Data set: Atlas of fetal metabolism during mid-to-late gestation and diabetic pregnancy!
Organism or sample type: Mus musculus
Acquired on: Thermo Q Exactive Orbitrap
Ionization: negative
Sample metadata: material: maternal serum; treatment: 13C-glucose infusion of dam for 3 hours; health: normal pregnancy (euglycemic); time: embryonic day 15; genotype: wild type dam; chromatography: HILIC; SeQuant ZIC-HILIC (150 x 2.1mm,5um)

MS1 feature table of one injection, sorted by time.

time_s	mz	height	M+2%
758	104.9985	1.9e4	-
758	407.1413	1.8e4	-
758	222.0833	1.7e4	-
758	319.0475	1.7e4	-
758	173.0709	1.6e4	-
758	329.0701	1.6e4	-
758	485.0240	1.5e4	-
758	251.0516	1.5e4	-
758	321.0838	1.4e4	-
758	580.2842	1.3e4	-
758	196.0564	1.2e4	-
758	529.1647	1.2e4	-
758	433.1729	1.2e4	-
758	315.0316	1.2e4	-
758	476.9945	1.2e4	-
758	629.1245	1.1e4	-
762	182.9351	9.7e4	-
762	279.0676	6.3e4	-
762	253.0757	5.4e4	-
762	173.0434	4.9e4	-
762	295.0324	3.8e4	-
762	315.0437	3.2e4	-
762	377.0357	2.1e4	-
765	301.0495	4.0e4	-
765	335.0249	1.4e4	-
769	200.0018	1.3e4	-
772	343.9935	5.0e5	-
772	182.9911	8.4e4	-
772	182.8962	7.0e4	-
772	347.0016	4.0e4	-
772	341.9980	2.9e4	-
772	124.0058	2.7e4	-
772	383.2121	2.2e4	-
772	361.2303	1.9e4	-
772	208.9334	1.8e4	-
772	199.0360	1.7e4	-
772	383.9856	1.3e4	-
775	182.9377	8.1e4	-
775	164.9824	3.1e4	-
775	242.9602	1.9e4	-
775	241.9640	1.1e4	-
779	285.0960	2.2e4	-
779	160.9680	1.8e4	-
779	317.8726	1.7e4	-
779	293.0833	1.6e4	-
779	192.0741	1.3e4	-
779	170.0918	1.3e4	-
779	196.9745	1.3e4	-
782	112.9357	2.8e5	-
782	94.9914	1.5e5	-
782	209.1006	1.2e5	-
782	249.0935	2.4e4	-
782	307.0779	2.4e4	-
782	227.0987	2.0e4	-
782	243.0762	2.0e4	-
782	188.1161	1.5e4	-
782	267.0914	1.3e4	-
782	225.0746	1.2e4	-
782	315.0650	1.2e4	-
782	117.0392	1.1e4	-
786	163.9860	1.5e4	-
786	316.9103	1.2e4	-
786	278.9268	1.2e4	-
789	198.9528	1.4e5	-
789	169.0858	1.0e4	-
792	298.9123	8.2e4	8
792	219.9386	2.0e4	-
796	258.9200	8.6e4	-
796	220.9349	7.3e4	-
796	197.9565	3.9e4	-
796	182.9300	3.8e4	-
796	297.9160	2.3e4	-
796	199.9524	1.9e4	-
796	186.9640	1.4e4	-
796	180.9509	1.2e4	-
800	320.8945	3.6e4	-
800	257.9236	2.4e4	-
800	259.9197	1.6e4	-
800	358.8788	1.6e4	-
800	238.9857	1.2e4	-
800	360.8865	1.2e4	-
803	94.9914	1.9e5	-
803	254.9806	1.2e5	-
803	276.9307	7.9e4	-
803	118.9500	4.6e4	-
803	336.8971	3.9e4	-
803	136.9605	2.8e4	-
803	275.9342	2.5e4	-
803	232.9750	1.3e4	-
803	288.9862	1.3e4	-
807	152.9254	2.5e4	-
807	185.0281	2.4e4	-
807	260.9281	1.7e4	-
807	277.9302	1.6e4	-
807	216.9270	1.3e4	-
807	398.8711	1.1e4	-
810	182.9371	8.6e4	-
810	286.0121	1.4e4	-
813	136.9480	2.9e4	-
817	168.0486	3.7e4	-
817	196.9273	1.8e4	-
820	135.9435	2.8e4	-
820	335.9007	1.4e4	-
828	260.8727	1.4e5	-
828	118.9406	6.8e4	-
828	282.8545	4.0e4	-
828	300.8523	1.7e4	-
828	276.8463	1.3e4	-
828	240.8949	1.3e4	-
828	138.9307	1.3e4	-
828	358.8490	1.3e4	-
828	278.8703	1.2e4	-
828	342.8637	1.1e4	-
831	322.8468	1.2e4	-
831	380.8309	1.1e4	-
831	252.9232	1.0e4	-
838	358.8364	2.8e4	-
842	318.8567	4.8e5	-
842	158.9238	1.2e5	-
842	340.8383	1.1e5	-
842	362.8205	3.0e4	-
842	178.9138	2.4e4	-
842	270.0069	1.8e4	-
842	380.8182	1.6e4	-
842	320.8608	1.2e4	-
842	438.8154	1.2e4	-
842	186.9030	1.1e4	-
845	174.9165	1.2e4	-
849	74.9923	7.0e4	-
849	94.9695	1.7e4	-
853	182.9299	3.8e4	-
853	192.9181	2.5e4	-
853	184.9851	2.2e4	-
853	150.9365	1.5e4	-
853	297.1518	1.1e4	-
853	411.0880	1.0e4	-
856	398.8226	5.1e4	-
856	268.0701	2.2e4	-
856	94.9689	1.7e4	-
856	209.8917	1.6e4	-
856	236.9203	1.3e4	-
856	198.9076	1.1e4	-
860	182.9373	8.4e4	-
863	182.9735	5.1e4	-
863	134.9594	4.7e4	-
863	183.0266	4.6e4	-
863	172.9752	1.5e4	-
866	188.9532	1.7e4	-
866	152.9696	1.5e4	-
870	140.9640	1.2e5	-
870	182.8980	7.3e4	-
870	148.9603	2.9e4	-
870	184.8935	2.2e4	-
873	94.9914	3.2e5	-
873	182.9911	7.8e4	-
877	114.9500	2.2e4	-
877	212.9491	1.4e4	-
877	190.9175	1.4e4	-
877	388.8524	1.3e4	-
877	156.9381	1.3e4	-
877	174.9398	1.1e4	-
881	182.8950	5.7e4	-
881	132.9827	2.4e4	-
881	184.9515	2.1e4	-
881	141.9648	1.7e4	-
881	258.8907	1.3e4	-
884	168.9473	1.2e4	-
884	305.9930	1.1e4	-
888	214.9324	1.6e4	-
888	165.9418	1.1e4	-
888	408.8887	1.1e4	-
891	430.8716	1.4e4	-
891	76.9898	1.2e4	-
891	182.9264	1.1e4	-
895	94.9914	3.7e5	-
895	182.9559	7.9e4	-
895	183.0293	7.1e4	-
895	194.9387	2.4e4	-
895	252.9429	2.0e4	-
895	142.9616	1.8e4	-
895	272.9154	1.1e4	-
898	182.9809	2.7e4	-
898	235.9523	1.9e4	-
898	330.9124	1.2e4	-
898	290.0157	1.1e4	-
898	139.0054	1.1e4	-
902	250.9466	2.2e5	-
902	314.8848	8.9e4	-
902	94.9686	1.8e4	-
902	152.9820	1.6e4	-
902	256.8894	1.6e4	-
902	292.9152	1.1e4	-
902	75.9931	1.0e4	-
905	328.9237	2.0e5	-
905	406.9007	1.1e5	-
905	154.9582	4.1e4	-
905	172.9158	1.8e4	-
905	350.8929	1.1e4	-
909	206.0454	6.6e4	-
909	154.9457	6.5e4	-
